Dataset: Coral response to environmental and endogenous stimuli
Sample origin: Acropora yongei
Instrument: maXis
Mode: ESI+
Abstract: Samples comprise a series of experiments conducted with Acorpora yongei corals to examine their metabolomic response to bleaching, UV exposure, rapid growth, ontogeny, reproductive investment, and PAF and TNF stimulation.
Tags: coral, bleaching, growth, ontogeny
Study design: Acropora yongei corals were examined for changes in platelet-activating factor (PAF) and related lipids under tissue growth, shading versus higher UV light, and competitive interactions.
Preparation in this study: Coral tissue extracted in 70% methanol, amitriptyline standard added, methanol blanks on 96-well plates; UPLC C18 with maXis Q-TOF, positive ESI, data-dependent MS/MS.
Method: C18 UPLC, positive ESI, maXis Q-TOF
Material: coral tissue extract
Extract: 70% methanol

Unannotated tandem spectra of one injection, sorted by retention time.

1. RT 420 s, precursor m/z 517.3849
159.068 62
176.997 74
227.972 61
263.195 85
289.140 66
305.101 60
305.191 78
319.146 65
327.201 62
346.943 65
375.283 61
382.846 62
392.257 100
417.266 73

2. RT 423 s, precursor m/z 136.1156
106.060 18
117.058 13
120.080 29
121.087 100
122.095 13
134.093 14

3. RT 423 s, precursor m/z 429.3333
109.106 100
158.960 75
184.076 57
213.106 79
231.034 70
241.068 60
290.898 58
311.289 53
319.216 51
334.215 58
336.373 62
387.242 68
393.414 64
410.842 65

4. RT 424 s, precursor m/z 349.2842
105.072 10
109.063 14
123.080 100
124.083 19
135.081 8
135.851 9
149.092 9
159.117 12
179.141 78
180.142 17
193.158 11
263.199 9
293.212 48
294.213 19

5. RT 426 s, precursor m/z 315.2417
105.067 81
117.069 100
119.083 49
120.085 31
129.073 56
131.085 88
145.101 38
147.115 70
155.088 46
157.100 52
159.114 64
173.133 42
199.146 37
283.196 35

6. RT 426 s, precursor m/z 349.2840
109.060 16
111.083 16
123.081 100
137.094 23
149.099 24
151.153 17
159.116 16
165.127 16
179.142 45
180.146 24
275.203 21
286.882 16
293.206 49
294.220 16

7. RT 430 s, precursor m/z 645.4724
86.022 30
104.105 100
132.101 37
177.075 31
218.130 27
293.132 20
304.919 22
311.108 20
335.155 23
451.308 19
462.882 20
582.365 19
587.368 32
630.353 21

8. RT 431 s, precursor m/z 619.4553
219.207 94
263.161 100
270.977 92
278.109 94
307.116 83
309.138 94
311.143 89
323.916 84
349.165 83
361.271 84
393.229 84
439.819 92
443.357 94
583.345 91

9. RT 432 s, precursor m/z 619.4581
132.009 93
150.064 90
259.131 100
291.155 84
295.220 72
313.185 87
364.916 81
370.886 70
435.230 74
441.104 81
491.395 71
548.386 78
591.297 75
598.009 70

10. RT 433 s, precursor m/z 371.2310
125.029 11
145.103 13
156.097 11
164.082 15
183.113 12
191.042 12
202.017 11
213.080 13
213.121 18
216.060 11
223.054 13
245.116 100
246.115 11
330.237 20

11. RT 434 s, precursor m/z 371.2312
104.082 11
104.107 11
106.063 12
109.100 11
133.102 11
161.079 11
175.139 11
208.116 13
210.148 11
213.127 15
237.153 11
245.114 100
246.121 24
325.326 11

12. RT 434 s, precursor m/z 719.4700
121.028 13
164.081 25
184.077 10
213.118 12
219.098 12
245.115 100
246.119 28
353.207 18
369.239 12
371.188 61
371.219 71
372.183 22
372.222 15
373.220 12

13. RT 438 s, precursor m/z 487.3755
79.960 29
133.097 33
171.122 29
176.986 32
178.989 29
305.157 33
359.252 32
367.194 100
367.373 33
403.265 24
403.298 26
431.296 25
443.361 32
472.323 29

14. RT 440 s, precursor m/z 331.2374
91.053 37
95.085 40
105.068 52
107.048 100
109.103 31
117.070 46
119.083 86
129.069 38
133.066 43
133.100 57
143.084 33
147.077 82
161.097 54
163.112 33

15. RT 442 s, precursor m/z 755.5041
175.028 17
218.918 20
233.147 17
273.166 19
353.208 100
354.210 26
397.197 19
421.192 17
421.250 20
421.311 17
423.352 18
425.272 36
482.253 20
483.880 20

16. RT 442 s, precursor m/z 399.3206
109.103 100
151.107 42
158.962 50
194.133 56
217.112 39
249.189 50
269.227 49
283.258 41
287.126 38
314.887 41
351.274 37
356.835 38
357.140 42
397.207 47

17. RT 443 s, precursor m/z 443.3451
167.067 77
189.017 76
199.019 73
205.158 63
219.146 69
226.981 62
319.238 100
331.113 61
377.328 89
385.182 80
385.873 70
388.846 73
409.243 69
423.198 65

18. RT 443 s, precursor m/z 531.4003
130.957 78
150.069 60
176.107 73
203.063 78
229.112 80
235.085 71
247.176 77
251.201 64
263.156 76
282.910 100
284.898 95
311.189 60
351.192 59
487.400 60

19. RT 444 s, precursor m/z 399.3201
97.064 82
113.102 67
143.099 71
163.076 100
165.129 99
177.165 70
189.166 74
193.084 78
203.108 78
217.103 72
253.147 76
256.155 68
266.898 79
278.870 72

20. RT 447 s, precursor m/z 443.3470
111.039 77
165.084 75
189.015 74
246.951 74
259.054 94
316.909 100
362.875 90
369.069 83
371.198 91
385.290 91
401.274 80
410.177 80
425.205 91
440.391 83

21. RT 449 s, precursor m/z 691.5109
226.946 9
245.091 4
246.104 5
277.347 4
290.933 4
330.227 5
354.212 5
357.238 100
358.246 25
359.247 12
364.166 4
389.259 4
523.320 4
558.394 4

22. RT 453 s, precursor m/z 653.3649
347.200 18
549.323 25
557.300 35
558.308 16
561.277 31
575.315 100
576.317 53
576.588 16
577.316 18
591.350 30
593.323 32
609.349 42
635.338 67
636.336 39

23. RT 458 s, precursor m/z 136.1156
63.976 14
92.059 17
106.065 5
116.931 9
120.081 14
121.086 100
122.089 14
122.933 8
134.096 16

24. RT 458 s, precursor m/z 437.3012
151.151 16
177.093 16
181.096 27
186.055 19
221.112 16
271.931 17
275.164 20
293.166 16
321.198 19
349.214 17
379.212 19
403.281 100
404.288 24
405.289 28

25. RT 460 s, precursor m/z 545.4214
135.059 66
137.092 100
167.984 76
243.060 62
270.921 61
273.186 58
304.891 67
355.211 67
356.218 64
362.871 79
394.838 59
397.154 70
441.181 66
489.316 63

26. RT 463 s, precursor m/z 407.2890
109.099 35
134.998 33
137.097 36
149.015 29
169.049 39
194.116 34
295.147 100
297.167 36
301.201 32
319.180 49
323.185 34
371.220 36
390.219 31
405.229 32

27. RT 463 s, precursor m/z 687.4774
226.948 10
254.996 13
264.930 10
266.916 13
294.951 11
309.229 10
310.185 10
351.911 12
353.198 12
354.207 11
355.223 100
356.226 59
438.188 11
584.441 10

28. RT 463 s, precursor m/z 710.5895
175.128 16
275.153 18
335.242 21
355.222 100
356.235 25
357.236 16
378.326 16
379.215 37
379.244 50
399.246 16
481.820 17
551.013 16
577.844 16
706.428 17

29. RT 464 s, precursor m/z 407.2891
104.104 28
123.116 25
149.023 32
169.046 31
198.040 25
204.062 31
205.088 27
214.924 25
215.180 23
227.100 22
252.154 22
281.171 39
283.170 24
295.152 100

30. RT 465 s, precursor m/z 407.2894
109.097 16
135.005 13
149.026 15
170.111 18
177.128 15
263.168 14
281.180 42
281.203 19
282.174 13
293.153 13
295.152 100
296.151 14
301.146 18
349.195 13

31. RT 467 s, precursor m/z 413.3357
95.084 63
178.064 66
213.153 78
218.109 83
218.986 92
225.107 100
280.890 68
285.179 68
295.207 74
304.255 66
313.193 80
315.136 68
350.874 63
383.265 68

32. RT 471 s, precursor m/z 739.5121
217.106 7
294.941 7
366.916 7
378.264 7
378.353 10
381.172 8
381.239 100
382.246 40
383.254 12
384.174 7
402.990 8
453.828 7
536.785 7
644.800 7

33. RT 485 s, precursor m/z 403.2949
131.090 13
135.008 16
145.123 12
149.132 11
174.140 13
244.139 11
272.198 11
273.150 61
303.150 12
363.286 36
364.290 22
385.273 100
386.272 47
387.281 15

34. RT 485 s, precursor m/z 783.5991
184.076 3
385.275 7
386.269 2
403.285 100
404.287 30
405.289 8
407.277 11

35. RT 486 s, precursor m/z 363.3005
105.071 12
107.086 12
109.063 13
119.086 24
121.099 13
123.080 91
123.112 11
133.101 12
137.097 15
149.132 15
179.143 100
180.146 23
275.200 13
307.230 38

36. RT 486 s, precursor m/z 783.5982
221.116 5
227.956 5
276.208 5
290.241 5
306.900 5
402.719 5
403.282 100
404.286 17
404.375 5
405.285 15
407.284 12
446.902 8
547.816 4
660.845 5

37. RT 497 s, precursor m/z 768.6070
174.952 13
184.073 100
185.076 14
221.189 12
226.951 47
250.172 10
347.675 10
362.921 14
363.914 11
382.451 13
383.249 26
403.289 12
498.830 10
701.765 10

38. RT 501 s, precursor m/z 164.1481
120.081 19
133.070 9
133.977 14
134.095 37
134.112 21
134.179 6
135.105 100
136.109 12
148.117 19
149.091 13
149.117 26

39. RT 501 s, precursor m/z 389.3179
107.091 17
119.083 21
123.079 56
135.077 20
149.096 20
149.113 16
159.110 16
165.129 16
174.132 16
179.143 100
180.160 20
189.155 15
190.139 16
360.250 16

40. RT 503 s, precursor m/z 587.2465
243.940 30
355.223 39
443.193 30
466.910 28
482.214 46
483.225 100
497.809 28
511.203 68
513.221 41
527.209 59
528.214 31
543.243 47
560.222 28
585.391 28

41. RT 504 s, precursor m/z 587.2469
121.060 67
158.967 62
179.107 60
192.119 66
205.195 71
301.139 59
385.188 63
464.325 60
512.187 77
513.233 62
527.207 85
542.355 76
543.247 100
583.340 65

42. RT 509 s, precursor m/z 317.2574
91.057 49
105.070 49
109.102 49
117.069 39
119.084 100
121.062 45
121.101 58
131.086 79
133.101 94
145.101 43
159.116 84
171.118 43
175.149 63
243.214 42

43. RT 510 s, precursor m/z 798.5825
125.001 11
134.996 10
184.073 100
185.078 22
226.951 9
243.144 9
295.150 9
408.257 9
442.226 9
463.280 9
471.079 9
545.312 9
780.535 16
781.575 18

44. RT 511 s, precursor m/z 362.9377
90.976 30
99.114 34
158.966 58
173.096 45
179.139 41
193.167 37
226.957 100
239.061 32
246.916 31
275.114 34
294.910 39
300.880 41
361.165 30
361.241 62

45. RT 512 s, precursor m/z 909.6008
107.963 57
133.983 61
158.964 100
216.927 52
226.950 92
346.893 59
362.911 57
363.030 49
411.883 58
430.913 79
460.299 69
501.236 52
609.231 62
849.585 54

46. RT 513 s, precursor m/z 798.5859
184.073 100
226.951 13
243.950 21
244.987 15
304.967 14
407.194 13
410.087 14
436.253 15
439.192 16
518.924 17
524.971 16
692.899 14
696.860 16
795.532 14

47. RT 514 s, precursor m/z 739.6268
119.001 9
157.125 9
183.054 9
184.078 10
288.918 10
377.254 12
378.336 9
381.296 100
382.295 46
383.293 10
402.889 9
403.864 11
438.200 9
709.876 11

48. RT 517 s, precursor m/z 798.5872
184.074 100
185.093 14
186.079 11
211.092 11
226.950 13
230.916 11
304.196 10
333.252 14
337.249 11
374.152 11
439.263 13
482.358 11
532.352 12
601.435 13

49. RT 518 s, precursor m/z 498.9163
140.058 16
147.109 15
226.953 100
227.955 16
260.006 14
273.080 14
280.130 14
294.942 22
322.174 16
361.151 18
396.166 23
483.355 14
497.156 16
497.342 14

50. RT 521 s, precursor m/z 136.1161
92.046 8
93.067 10
105.061 8
106.064 13
107.066 11
117.056 11
118.064 9
120.081 50
121.087 100
121.844 8
122.089 14
122.092 30
123.094 9
134.096 24

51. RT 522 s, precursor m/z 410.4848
123.083 100
130.980 84
137.123 59
173.081 62
186.221 73
195.102 75
230.925 57
281.145 66
301.153 62
325.154 50
353.205 53
367.187 44
371.164 81
377.181 73

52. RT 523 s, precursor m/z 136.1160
91.052 12
93.071 9
94.061 13
96.078 11
103.053 13
106.067 35
118.063 26
119.073 13
120.079 34
120.102 13
121.087 100
122.094 12
134.091 23
136.113 13

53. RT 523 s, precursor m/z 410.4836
134.998 48
137.052 54
140.954 36
184.886 42
215.255 100
218.097 32
267.120 41
283.085 44
294.315 36
341.167 40
349.123 30
349.201 42
365.197 37
408.456 42

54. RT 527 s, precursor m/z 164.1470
105.057 9
107.002 15
107.072 16
107.140 14
120.080 14
134.096 67
135.103 100
136.107 15
146.092 15
148.113 14
149.119 37
149.168 9
150.125 11
161.079 9

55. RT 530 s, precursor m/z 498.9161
158.965 51
189.048 23
191.970 17
193.092 17
226.950 100
265.118 16
294.948 21
296.875 14
311.139 16
342.235 14
361.886 16
362.935 15
456.141 15
496.411 19

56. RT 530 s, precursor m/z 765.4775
103.035 15
179.061 14
184.074 100
200.952 19
265.961 13
287.962 13
288.920 21
347.887 14
403.277 14
405.226 13
457.302 14
498.902 14
505.167 14
513.445 14

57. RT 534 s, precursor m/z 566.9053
119.082 14
137.053 15
158.962 35
159.969 13
226.951 100
261.115 21
265.082 14
285.126 16
309.211 16
330.902 13
362.920 14
402.758 17
420.213 15
461.333 22

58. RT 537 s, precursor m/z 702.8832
158.967 30
188.097 14
226.951 100
227.947 18
294.930 23
334.922 14
362.924 13
395.913 17
405.210 15
410.148 15
431.346 13
487.908 15
498.898 17
615.763 15

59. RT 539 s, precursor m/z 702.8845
123.939 14
226.950 100
231.056 16
275.884 15
292.911 17
294.938 14
310.924 15
320.858 15
348.909 15
362.926 23
469.151 15
496.222 13
508.125 13
700.919 13

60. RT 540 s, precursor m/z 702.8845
107.968 17
158.970 28
163.114 14
216.924 13
226.950 100
227.956 16
228.958 16
329.240 15
362.921 23
430.922 15
432.923 16
444.302 15
492.819 15
634.343 16

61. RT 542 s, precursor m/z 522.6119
138.061 68
158.959 72
173.101 83
200.952 100
205.090 85
232.926 78
263.129 68
294.135 88
294.907 68
329.239 65
389.266 65
433.188 62
506.274 95
520.500 66

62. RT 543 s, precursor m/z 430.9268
158.964 73
159.962 11
160.986 10
184.082 12
189.163 14
194.994 14
200.952 13
226.952 100
260.145 10
281.171 10
294.931 10
297.164 10
329.243 10
429.261 13

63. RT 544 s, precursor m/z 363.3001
90.978 9
109.061 9
123.080 13
123.111 10
133.101 9
138.103 9
144.091 9
149.108 9
158.963 15
165.128 10
179.142 100
180.146 14
181.078 10
307.228 26

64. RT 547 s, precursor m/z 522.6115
158.961 100
165.058 59
184.883 51
200.951 49
250.886 49
252.878 63
293.182 46
320.987 57
384.327 59
419.240 63
463.209 45
463.277 61
464.284 45
520.823 56

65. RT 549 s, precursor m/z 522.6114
109.097 90
163.075 100
195.087 96
200.951 73
235.122 82
252.876 56
254.893 69
266.113 70
270.317 94
295.141 61
317.085 83
413.308 65
463.233 72
463.290 73

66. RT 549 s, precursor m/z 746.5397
158.961 20
200.954 43
226.949 22
329.235 18
336.924 100
361.254 19
406.966 28
472.904 26
540.951 17
582.878 16
669.320 16
724.565 18
744.381 18
744.462 20

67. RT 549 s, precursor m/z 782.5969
135.007 10
158.965 16
184.072 100
185.076 10
186.223 9
270.987 9
378.919 14
420.715 9
446.888 9
561.438 10
705.614 9
761.545 9
764.561 34
765.554 16

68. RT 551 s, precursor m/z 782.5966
104.102 8
184.073 100
184.113 10
185.078 7
226.951 19
278.178 8
336.933 7
363.917 9
404.920 7
514.897 8
515.895 8
729.489 9
764.543 27
766.574 11

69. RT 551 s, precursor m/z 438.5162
109.097 67
129.986 100
186.220 48
214.248 77
215.253 74
221.082 41
242.287 67
271.182 35
279.155 69
282.105 52
299.107 64
363.257 48
371.159 44
391.218 51

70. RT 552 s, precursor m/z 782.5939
158.956 10
184.072 100
185.100 9
231.067 11
243.935 10
336.942 11
378.919 10
404.929 11
489.879 11
514.906 12
744.793 9
764.540 13
765.555 18
765.607 12

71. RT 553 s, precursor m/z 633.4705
90.973 15
132.087 14
158.963 33
219.136 14
226.953 100
229.201 13
275.206 15
294.937 13
329.206 14
359.256 23
362.929 16
427.312 15
430.895 14
598.895 14

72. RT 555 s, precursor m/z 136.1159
93.057 5
93.071 8
103.058 6
104.048 5
105.054 5
106.064 18
107.068 10
117.060 5
118.079 8
120.081 53
121.089 100
122.092 14
134.096 28
136.112 33

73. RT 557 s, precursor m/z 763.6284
184.072 23
200.958 2
226.950 2
391.159 2
393.296 100
394.300 30
395.302 5

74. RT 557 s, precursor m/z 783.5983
184.073 14
204.033 3
393.297 100
394.301 19
394.358 3
395.290 3
409.841 3
413.266 68
413.334 3
414.270 14
417.353 3
446.902 5
514.895 3
630.736 3

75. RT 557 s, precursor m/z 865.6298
226.956 8
264.988 6
393.296 45
394.297 20
413.256 10
495.297 100
495.379 7
496.176 5
496.305 37
524.798 5
536.299 5
579.529 5
605.444 5
863.674 5

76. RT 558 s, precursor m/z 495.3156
135.079 44
158.961 100
203.907 47
226.951 66
246.034 41
294.936 37
297.097 52
334.214 55
357.152 87
359.681 38
381.190 50
453.770 40
459.298 78
493.319 45

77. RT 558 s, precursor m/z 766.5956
184.072 100
185.077 8
186.083 5
226.951 20
327.910 5
362.922 5
393.296 21
394.299 8
397.128 6
415.156 5
430.905 8
492.034 6
606.491 5
760.845 5

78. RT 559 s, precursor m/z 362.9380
102.948 22
127.073 19
158.963 100
159.979 22
213.016 18
226.948 60
232.924 18
248.086 19
277.173 27
294.942 18
303.172 17
349.052 17
360.345 20
361.244 35

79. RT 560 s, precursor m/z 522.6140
121.038 55
131.958 42
165.086 44
252.874 100
284.299 60
301.148 44
320.867 59
337.164 48
409.317 41
417.141 57
438.154 41
455.332 47
459.384 48
461.173 61

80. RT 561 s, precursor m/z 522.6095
107.971 75
158.956 93
184.892 59
202.957 66
226.946 91
233.113 69
235.135 76
293.175 84
311.107 63
325.288 56
410.308 76
413.281 100
420.869 72
475.298 78

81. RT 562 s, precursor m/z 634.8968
158.966 34
224.141 12
226.952 100
228.957 12
280.901 11
289.176 13
292.216 11
294.856 12
294.937 17
297.187 12
430.838 14
430.900 11
514.781 10
633.324 11

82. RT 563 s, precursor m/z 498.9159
158.965 100
159.967 12
161.107 11
223.111 15
226.949 48
252.878 11
267.131 10
301.218 16
343.185 11
351.169 12
354.095 15
364.241 16
369.333 13
383.893 16

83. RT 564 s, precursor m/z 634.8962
137.136 9
158.966 10
176.977 9
201.961 9
223.060 10
226.951 100
239.092 10
256.951 9
294.938 9
362.941 16
442.691 12
479.374 9
598.833 9
633.344 8

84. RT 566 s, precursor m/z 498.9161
158.963 100
159.965 13
164.079 10
180.912 11
207.104 16
226.951 60
239.130 12
263.133 13
293.911 12
295.154 13
298.905 11
308.908 11
320.909 8
351.170 8

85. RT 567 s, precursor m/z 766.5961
143.083 6
184.073 100
185.077 11
200.950 5
226.953 13
362.924 13
420.880 6
430.948 6
465.387 5
489.388 5
528.921 7
560.791 6
651.795 5
717.478 5

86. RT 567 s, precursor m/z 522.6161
123.044 60
155.102 51
184.893 70
185.888 56
230.929 79
252.874 100
254.880 72
264.899 57
277.142 69
278.153 51
278.196 64
320.228 52
435.292 54
520.379 57

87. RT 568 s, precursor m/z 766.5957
184.075 100
200.954 7
226.951 15
264.945 7
354.897 6
362.930 12
390.328 6
393.311 8
407.222 6
411.240 7
430.912 14
437.196 9
472.893 7
700.463 8

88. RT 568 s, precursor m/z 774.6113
158.962 84
226.955 91
291.915 43
295.934 40
301.904 45
339.155 51
362.935 51
363.931 41
430.921 100
432.945 42
499.407 44
571.341 41
675.476 43
705.577 48

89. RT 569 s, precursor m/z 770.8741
129.980 19
184.072 100
226.950 79
227.960 18
259.940 22
294.937 38
362.922 49
413.276 30
430.910 55
431.855 18
432.285 18
497.166 19
498.934 19
585.362 19

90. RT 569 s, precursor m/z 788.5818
184.068 29
226.948 71
243.949 28
281.101 20
289.170 21
310.929 26
403.302 22
452.075 20
487.786 22
519.139 21
729.493 100
730.487 31
731.521 21
786.841 21

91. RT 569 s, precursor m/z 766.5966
158.957 8
184.073 100
185.076 12
200.958 7
216.927 8
226.953 29
227.199 7
362.919 11
394.901 8
428.186 8
430.915 7
496.896 7
557.895 8
634.873 7
